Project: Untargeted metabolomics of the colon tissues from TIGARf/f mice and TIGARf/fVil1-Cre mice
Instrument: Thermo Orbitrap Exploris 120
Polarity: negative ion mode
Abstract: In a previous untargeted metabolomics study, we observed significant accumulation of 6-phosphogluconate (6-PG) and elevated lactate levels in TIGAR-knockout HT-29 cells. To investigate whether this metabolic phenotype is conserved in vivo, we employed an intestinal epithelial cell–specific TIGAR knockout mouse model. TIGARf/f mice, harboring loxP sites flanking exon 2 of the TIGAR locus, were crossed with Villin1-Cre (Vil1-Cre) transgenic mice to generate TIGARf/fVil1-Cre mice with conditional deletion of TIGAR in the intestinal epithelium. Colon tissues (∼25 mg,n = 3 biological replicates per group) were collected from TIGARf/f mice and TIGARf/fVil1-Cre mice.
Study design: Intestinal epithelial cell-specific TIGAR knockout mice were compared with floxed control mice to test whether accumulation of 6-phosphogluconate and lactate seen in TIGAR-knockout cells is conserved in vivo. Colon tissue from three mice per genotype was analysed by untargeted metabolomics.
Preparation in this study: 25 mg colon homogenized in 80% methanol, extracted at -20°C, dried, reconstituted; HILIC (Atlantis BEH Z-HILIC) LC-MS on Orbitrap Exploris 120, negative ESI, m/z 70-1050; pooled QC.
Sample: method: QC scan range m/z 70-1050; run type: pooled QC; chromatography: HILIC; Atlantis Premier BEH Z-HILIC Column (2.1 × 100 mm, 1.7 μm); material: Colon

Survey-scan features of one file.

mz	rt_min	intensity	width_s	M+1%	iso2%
113.0244	3.74	3.8e4	2	-	-
314.9799	3.74	3.8e4	5	-	-
326.1106	3.74	3.7e4	5	-	-
218.9582	3.74	3.5e4	3	-	-
591.8083	3.74	3.5e4	4	-	-
496.9560	3.74	3.1e4	3	-	-
226.1812	3.74	3.1e4	2	-	-
210.1500	3.74	3.0e4	23	-	-
163.0611	3.74	2.8e4	3	-	-
154.0624	3.74	2.7e4	6	-	-
492.9100	3.74	2.7e4	5	-	-
420.9319	3.74	2.7e4	2	-	-
299.1331	3.74	2.4e4	4	-	-
614.9279	3.75	2.1e5	3	18	38
728.8787	3.75	1.8e5	2	-	-
572.8598	3.75	1.8e5	4	-	-
712.9050	3.75	1.7e5	2	-	-
632.9001	3.75	1.6e5	2	-	-
588.8335	3.75	1.6e5	3	-	-
866.7923	3.75	1.5e5	3	-	-
355.9186	3.75	1.4e5	2	-	-
648.8738	3.75	1.4e5	2	-	-
127.0013	3.75	1.3e5	7	-	-
222.0301	3.75	1.3e5	2	-	-
598.9536	3.75	1.1e5	4	-	-
178.9837	3.75	1.0e5	6	-	-
181.0717	3.75	1.0e5	3	-	-
550.8967	3.75	9.6e4	2	-	-
500.9768	3.75	9.4e4	10	-	-
868.7909	3.75	9.2e4	3	-	-
339.9450	3.75	8.8e4	3	-	-
287.9943	3.75	8.6e4	5	-	-
884.7630	3.75	8.2e4	2	-	-
506.8880	3.75	8.1e4	3	-	-
730.8779	3.75	7.8e4	2	-	-
265.0749	3.75	7.6e4	4	-	-
490.8564	3.75	7.3e4	3	-	-
696.9309	3.75	7.2e4	6	-	-
588.8913	3.75	7.1e4	4	-	-
171.0274	3.75	7.0e4	3	-	-
604.8655	3.75	7.0e4	3	-	-
494.9572	3.75	6.7e4	3	-	-
134.9436	3.75	6.5e4	5	-	-
437.9220	3.75	6.4e4	4	-	-
294.9030	3.75	5.9e4	4	-	-
606.8615	3.75	5.9e4	2	-	-
966.7665	3.75	5.5e4	2	-	-
161.9635	3.75	5.5e4	5	-	-
323.0443	3.75	5.4e4	2	-	-
103.0401	3.75	5.3e4	15	-	-
575.8344	3.75	5.2e4	5	-	-
714.9036	3.75	5.1e4	3	-	-
236.1053	3.75	4.5e4	4	-	-
980.7418	3.75	4.4e4	2	-	-
139.9756	3.75	4.4e4	3	-	-
328.9003	3.75	4.4e4	4	-	-
617.9020	3.75	4.3e4	4	-	-
924.7548	3.75	4.0e4	4	-	-
101.0244	3.75	3.9e4	4	-	-
330.8978	3.75	3.8e4	2	-	-
312.9264	3.75	3.6e4	8	-	-
173.1183	3.75	3.5e4	6	-	-
730.7944	3.75	3.1e4	4	-	-
714.8692	3.75	3.1e4	5	-	-
794.9072	3.75	2.9e4	3	-	-
162.0772	3.75	2.9e4	5	-	-
773.7869	3.75	2.8e4	3	-	-
108.0316	3.75	2.7e4	5	-	-
111.0088	3.75	2.5e4	9	-	-
784.7882	3.76	1.7e5	2	-	-
112.9856	3.76	1.5e5	6	-	-
310.9343	3.76	1.2e5	3	-	-
209.1547	3.76	1.2e5	4	-	-
786.7871	3.76	1.1e5	2	-	-
882.7662	3.76	1.0e5	2	-	-
408.9111	3.76	1.0e5	3	-	-
142.9752	3.76	9.8e4	3	-	-
964.7666	3.76	9.4e4	2	-	-
744.8518	3.76	9.2e4	2	-	-
341.0541	3.76	8.5e4	2	-	-
474.8825	3.76	7.8e4	5	-	-
396.9797	3.76	7.4e4	4	-	-
291.0907	3.76	6.9e4	4	-	-
241.9685	3.76	6.6e4	8	-	-
590.8321	3.76	6.4e4	3	-	-
192.9552	3.76	6.4e4	2	-	-
453.8958	3.76	6.3e4	3	-	-
341.1081	3.76	6.2e4	4	-	-
187.0014	3.76	5.8e4	3	-	-
842.7485	3.76	5.0e4	3	-	-
915.5973	3.76	5.0e4	4	-	-
235.1213	3.76	4.9e4	3	-	-
744.7706	3.76	4.8e4	3	-	-
257.9423	3.76	4.7e4	2	-	-
195.1390	3.76	4.3e4	3	-	-
76.9700	3.76	4.2e4	10	-	-
205.0717	3.76	4.1e4	4	-	-
772.8117	3.76	4.1e4	3	-	-
892.7505	3.76	4.1e4	3	-	-
369.9143	3.76	4.0e4	2	-	-
426.8771	3.76	3.8e4	3	-	-
250.9757	3.76	3.6e4	4	-	-
127.0149	3.76	3.5e4	11	-	-
842.8284	3.76	3.4e4	4	-	-
551.8734	3.76	3.2e4	2	-	-
535.8998	3.76	3.1e4	4	-	-
746.7673	3.76	3.1e4	3	-	-
633.8758	3.76	3.0e4	3	-	-
183.1390	3.76	3.0e4	14	-	-
674.8343	3.76	2.9e4	2	-	-
130.0509	3.76	2.8e4	14	-	-
519.9254	3.76	2.8e4	7	-	-
224.9784	3.76	2.8e4	2	-	-
118.0510	3.76	2.7e4	16	-	-
110.0247	3.76	2.7e4	7	-	-
114.9802	3.76	2.6e4	3	-	-
417.3217	3.76	2.6e4	3	-	-
103.9566	3.76	2.5e4	4	-	-
606.9121	3.76	2.4e4	3	-	-
502.9752	3.76	2.3e4	3	-	-
844.7463	3.76	2.3e4	2	-	-
752.8401	3.77	2.0e5	5	19	48
654.8632	3.77	1.8e5	5	15	43
298.1295	3.77	1.8e5	4	-	-
850.8180	3.77	1.3e5	4	23	54
266.0894	3.77	1.3e5	14	-	-
392.9366	3.77	1.0e5	5	-	-
293.1758	3.77	9.1e4	4	-	-
242.1762	3.77	7.7e4	3	-	-
490.9142	3.77	7.7e4	5	-	-
124.0016	3.77	6.0e4	3	-	-
673.8110	3.77	5.8e4	4	-	-
826.7757	3.77	5.6e4	4	-	-
392.8793	3.77	5.5e4	4	-	-
590.8876	3.77	5.1e4	5	-	-
950.7913	3.77	5.0e4	3	-	-
180.0666	3.77	4.7e4	3	-	-
249.1496	3.77	4.5e4	5	-	-
726.8035	3.77	3.9e4	3	-	-
646.7925	3.77	3.5e4	4	-	-
473.2825	3.77	3.3e4	4	-	-
171.1026	3.77	2.9e4	17	-	-
189.9758	3.77	2.9e4	3	-	-
112.0405	3.77	2.9e4	6	-	-
131.0714	3.77	2.7e4	9	-	-
138.0197	3.77	2.4e4	20	-	-
906.7820	3.77	3.4e4	3	-	-
573.8635	3.77	2.7e4	4	-	-
736.8665	3.78	1.3e5	7	-	-
834.8435	3.78	8.8e4	5	-	-
376.9631	3.78	6.9e4	6	-	-
738.8650	3.78	6.0e4	6	-	-
572.9172	3.78	4.8e4	6	-	-
282.2519	3.78	3.6e4	16	-	-
794.8272	3.78	3.1e4	4	-	-
710.8301	3.78	3.0e4	3	-	-
712.8241	3.78	3.0e4	3	-	-
916.8447	3.78	2.9e4	2	-	-
559.8607	3.78	2.8e4	4	-	-
818.8694	3.79	6.9e4	3	-	-
458.9089	3.79	6.2e4	3	-	-
174.0020	3.79	4.9e4	2	-	-
657.8368	3.79	4.8e4	5	-	-
739.8401	3.79	3.6e4	4	-	-
755.8128	3.79	3.6e4	5	-	-
193.0869	3.79	3.1e4	9	-	-
196.9942	3.80	1.2e5	10	-	-
638.8890	3.80	1.2e5	4	-	-
720.8927	3.80	9.1e4	4	22	-
540.9117	3.80	7.0e4	4	-	-
278.9291	3.80	4.7e4	8	-	-
640.8877	3.80	4.2e4	4	-	-
233.9242	3.80	2.4e4	5	-	-
137.9180	3.80	2.3e4	7	-	-
402.9995	3.81	1.9e5	15	15	-
232.9247	3.81	1.3e5	6	-	-
622.9154	3.81	9.2e4	6	-	-
442.9345	3.81	6.1e4	4	-	-
256.9608	3.81	5.5e4	5	-	-
135.9209	3.81	5.1e4	4	-	-
802.8956	3.81	5.0e4	4	-	-
680.9568	3.81	4.9e4	5	-	-
421.9481	3.81	4.3e4	8	-	-
458.9662	3.81	4.3e4	5	-	-
556.9439	3.81	3.9e4	4	-	-
360.9316	3.81	3.4e4	9	-	-
156.9443	3.81	3.1e4	11	-	-
696.8487	3.81	3.0e4	3	-	-
614.8454	3.81	2.9e4	3	-	-
678.8818	3.81	2.9e4	3	-	-
778.8512	3.81	2.8e4	2	-	-
91.0301	3.81	2.7e4	3	-	-
574.9115	3.81	2.7e4	4	-	-
476.9338	3.81	2.7e4	7	-	-
616.8426	3.81	2.4e4	2	-	-
884.8982	3.81	2.3e4	4	-	-
704.9189	3.81	9.1e4	5	-	-
323.9715	3.81	4.2e4	15	-	-
723.8660	3.81	3.9e4	5	-	-
164.9380	3.81	3.5e4	6	-	-
